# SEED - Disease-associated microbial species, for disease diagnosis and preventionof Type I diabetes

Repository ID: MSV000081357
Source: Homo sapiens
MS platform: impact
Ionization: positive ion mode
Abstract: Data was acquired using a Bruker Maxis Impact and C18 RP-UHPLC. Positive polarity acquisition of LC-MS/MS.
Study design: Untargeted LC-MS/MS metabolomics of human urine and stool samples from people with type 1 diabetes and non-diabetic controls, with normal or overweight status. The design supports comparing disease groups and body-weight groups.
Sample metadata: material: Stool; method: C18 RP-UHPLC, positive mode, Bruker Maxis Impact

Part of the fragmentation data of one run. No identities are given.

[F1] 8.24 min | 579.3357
mz,intensity
152.9970,8
162.9804,6
180.9908,43
191.0128,4
199.0027,8
216.9919,8
219.0067,8
235.0014,36
237.0544,9
244.9856,16
262.9972,100
263.9998,8
275.0688,3
281.0086,6
293.1169,4
319.0609,14
337.0741,3
375.1244,7
393.1333,5
449.1975,7
576.4073,9
577.4130,10

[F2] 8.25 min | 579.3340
mz,intensity
134.9840,4
152.9948,8
162.9797,12
180.9906,51
199.0014,10
216.9892,9
219.0069,10
235.0009,38
237.0518,8
244.9857,19
262.9971,100
264.0018,10
319.0617,14
337.0686,4
337.1060,7
338.1105,4
375.1233,5
393.1320,5
449.1958,8
576.3975,21
576.8883,5
577.4075,19

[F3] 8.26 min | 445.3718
mz,intensity
121.1011,7
147.1173,6
149.0936,8
151.1517,4
161.1343,6
165.0923,29
166.0941,4
173.0949,4
175.1132,9
177.0950,5
191.1071,13
192.1101,7
203.1099,5
205.1236,11
219.1392,6
259.0356,4
287.2020,6
386.3879,5
427.3630,16
428.3649,4
442.3244,12
443.3351,100

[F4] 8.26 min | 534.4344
mz,intensity
101.0601,1
121.0655,2
122.0372,1
135.1168,1
137.0604,28
145.1028,1
150.0912,4
233.1153,2
321.2432,5
322.2486,2
331.1893,1
337.1063,1
362.1977,1
503.3904,1
514.4611,1
521.4015,2
531.3776,22
531.4479,2
531.8589,2
532.3790,12
532.8560,2
534.4360,100

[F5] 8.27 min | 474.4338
mz,intensity
83.0869,5
104.0692,7
109.0986,6
121.1020,9
123.1192,7
135.1181,6
149.1305,7
161.1328,4
163.1493,4
203.1823,5
363.1794,6
371.3742,7
423.2021,6
455.4036,5
471.3692,68
471.4437,8
472.3197,14
472.3688,23
474.4357,100

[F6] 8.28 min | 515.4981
mz,intensity
81.0717,1
83.0867,1
86.0978,3
95.0862,2
109.1027,1
110.0975,2
121.1026,1
123.1169,1
128.0699,1
128.1076,9
129.1112,1
135.1180,1
145.1343,30
146.1377,3
149.1336,2
163.1483,1
371.3699,1
512.4622,1
513.3461,2
515.4981,100

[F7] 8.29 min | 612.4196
mz,intensity
117.0915,1
267.1600,1
269.1385,1
315.0997,1
317.1736,1
561.2540,1
608.8953,1
609.2739,1
609.3491,1
609.4125,5
609.5121,3
609.8533,1
609.9116,3
610.4179,2
610.5198,2
610.9149,1
612.4202,100

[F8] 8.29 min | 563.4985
mz,intensity
128.1086,1
215.1330,1
436.4048,1
437.3940,1
560.3623,2
560.4203,4
560.8555,1
561.3779,7
561.8721,2
563.4979,100

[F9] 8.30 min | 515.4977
mz,intensity
81.0710,1
86.0974,2
95.0865,2
97.1015,1
109.1028,1
110.0978,1
121.1017,1
123.1178,1
128.1079,8
129.1111,1
135.1175,1
145.1344,28
146.1371,3
149.1342,2
163.1496,1
203.1788,1
371.3678,1
512.4478,1
513.3460,1
515.4976,100

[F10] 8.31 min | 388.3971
mz,intensity
81.0715,25
83.0847,22
95.0862,47
107.0862,31
109.1019,81
111.1166,18
121.1010,38
123.1167,39
135.1180,77
137.1335,18
147.1188,17
149.1342,81
151.1495,18
163.1490,62
177.1644,37
189.1652,23
203.1808,34
205.1977,17
217.1957,29
371.3697,100
372.3754,27
388.3943,39

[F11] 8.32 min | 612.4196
mz,intensity
117.0926,1
269.1390,1
315.0975,1
317.1751,1
389.1763,1
389.2554,1
447.2952,1
609.3452,1
609.4131,3
609.5124,2
609.9139,1
610.4199,2
610.5162,2
612.4199,100

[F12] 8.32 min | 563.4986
mz,intensity
128.1095,1
137.0626,1
261.1482,1
283.2651,1
337.1040,1
436.3971,2
437.3982,1
560.3624,1
560.4219,3
561.3016,1
561.3727,5
561.4191,3
561.8776,1
563.4979,100

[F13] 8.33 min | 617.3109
mz,intensity
179.0681,12
259.0345,12
269.1378,24
275.0276,7
315.0987,29
317.1746,10
331.0916,8
333.1074,9
389.1731,16
393.9756,8
455.9910,7
475.9995,15
477.9945,14
540.0063,42
543.2365,8
558.0208,15
561.2466,12
613.4260,13
613.9235,38
614.4314,27
615.4415,28
617.3111,100

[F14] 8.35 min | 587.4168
mz,intensity
95.0872,1
133.1044,1
140.1065,2
143.0360,2
151.1140,2
158.1191,8
245.1072,2
261.1357,3
317.1762,3
397.2224,5
411.3648,6
533.2335,2
535.2959,2
570.4246,2
583.8975,2
584.3916,5
584.4594,5
584.5030,5
585.4365,22
585.5034,5
585.8789,2
587.4151,100

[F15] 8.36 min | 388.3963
mz,intensity
81.0708,33
83.0863,20
95.0863,69
97.1014,18
107.0869,30
109.1019,79
121.1015,47
123.1174,35
135.1176,85
137.1340,24
149.1331,100
151.1498,18
163.1490,65
177.1647,31
189.1625,19
203.1800,28
217.1959,26
261.2589,23
275.2755,20
371.3702,82
372.3730,30
388.3964,30

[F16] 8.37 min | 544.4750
mz,intensity
95.0862,2
100.0758,3
109.1011,2
118.0865,3
142.0883,3
158.1179,3
217.1010,2
223.0616,2
249.1451,2
251.0535,2
337.1053,3
437.3796,2
454.4055,4
526.4683,2
541.3593,3
541.4128,10
541.4655,3
541.5103,6
542.3500,3
542.4073,5
542.5036,2
544.4764,100

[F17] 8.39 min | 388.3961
mz,intensity
81.0706,27
83.0864,19
95.0862,58
107.0864,29
109.1012,68
111.1175,16
121.1012,38
123.1174,33
135.1170,75
137.1332,31
149.1329,98
151.1490,17
163.1485,57
177.1639,30
189.1642,21
203.1802,33
205.1957,16
217.1969,21
261.2589,21
371.3697,100
372.3715,21
388.3956,32

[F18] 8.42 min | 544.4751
mz,intensity
100.0749,3
109.1019,1
118.0851,7
142.0865,1
143.1073,1
158.1188,1
223.0578,1
249.1463,1
337.1120,1
383.3684,2
411.3665,1
454.4054,2
455.4109,2
526.4643,2
527.4627,1
541.4084,6
541.5114,5
541.8544,1
542.3502,2
542.4147,4
542.5151,3
544.4756,100

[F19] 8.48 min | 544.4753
mz,intensity
81.0726,2
100.0772,3
118.0865,7
142.0845,2
143.1052,2
145.1360,2
149.1330,2
158.1199,2
233.0784,3
249.1550,1
337.1077,9
411.3600,2
454.4041,2
526.4590,3
540.8638,2
541.3994,6
541.5129,10
541.8636,2
542.3476,3
542.4144,9
542.5142,6
544.4750,100

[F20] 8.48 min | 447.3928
mz,intensity
95.0838,11
123.1150,6
135.1143,6
137.1358,6
145.1025,5
165.0926,7
175.1492,6
177.1686,6
179.0673,6
191.1048,6
315.3094,7
333.1052,7
386.3776,6
389.1704,13
390.1736,7
427.3676,8
427.3992,8
444.3353,16
444.4230,7
445.2332,21
445.3116,25
447.3924,100

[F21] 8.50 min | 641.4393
mz,intensity
117.0911,1
254.1414,1
305.1559,1
325.1985,1
337.1009,1
381.2171,3
382.2165,1
638.4315,2
638.5152,4
638.9276,1
639.4220,3
639.5176,2
641.4375,100

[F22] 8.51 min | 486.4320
mz,intensity
81.0698,6
95.0867,6
109.1005,5
111.1173,3
116.0713,19
118.0848,6
121.1015,5
135.1174,10
137.1302,4
149.1326,11
151.1490,3
163.1477,5
177.1656,4
203.1806,7
245.2268,4
371.3669,5
421.2925,4
483.3511,9
483.4372,13
484.3551,4
484.4396,5
486.4311,100

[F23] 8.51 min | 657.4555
mz,intensity
145.1351,6
201.1636,3
261.1106,5
337.1087,4
338.1066,3
339.1114,4
638.5098,3
653.9325,5
654.4407,11
654.4866,9
655.3579,3
655.4478,18
655.9289,4
657.4552,100

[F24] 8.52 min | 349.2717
mz,intensity
347.1789,5
347.3451,5
349.2721,100

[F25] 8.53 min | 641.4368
mz,intensity
117.0915,1
142.1224,1
175.1318,1
305.1553,1
331.2095,1
381.2186,3
382.2231,1
505.3359,1
638.3649,1
638.4169,1
638.4653,1
638.5124,2
638.9213,1
639.4119,2
639.4428,2
639.5162,1
641.4372,100

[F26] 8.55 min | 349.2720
mz,intensity
347.3482,3
349.2719,100

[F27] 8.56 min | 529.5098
mz,intensity
81.0711,1
86.0983,2
95.0865,1
103.1224,1
109.1015,1
121.1018,1
135.1174,1
137.1335,1
142.1224,9
143.1242,1
149.1336,1
159.1494,24
160.1518,3
163.1482,1
177.1651,1
261.2599,1
371.3681,1
526.3802,6
526.4637,7
527.3845,3
527.4676,4
529.5106,100

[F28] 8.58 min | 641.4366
mz,intensity
117.0909,1
381.2175,1
389.2465,1
447.2945,1
505.3363,1
638.4303,1
638.5136,1
639.4332,1
641.4368,100

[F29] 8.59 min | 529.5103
mz,intensity
86.0965,3
95.0837,1
109.1006,1
123.1192,1
135.1157,1
142.1221,9
143.1252,1
145.1350,1
149.1320,1
159.1492,26
160.1525,3
163.1482,1
177.1607,1
203.1783,1
362.1934,1
371.3661,1
508.4502,1
526.3806,1
526.4601,6
527.3793,1
527.4683,4
529.5103,100

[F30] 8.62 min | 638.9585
mz,intensity
117.0911,21
303.1433,22
305.1539,17
313.1999,18
331.2057,18
337.1031,24
389.2512,30
447.2888,21
505.3300,29
563.3768,15
571.3994,18
620.4717,12
621.4240,19
622.4019,11
635.4167,42
635.5125,34
635.7519,12
636.0687,13
636.4081,61
636.5385,52
637.0776,15
637.4349,100
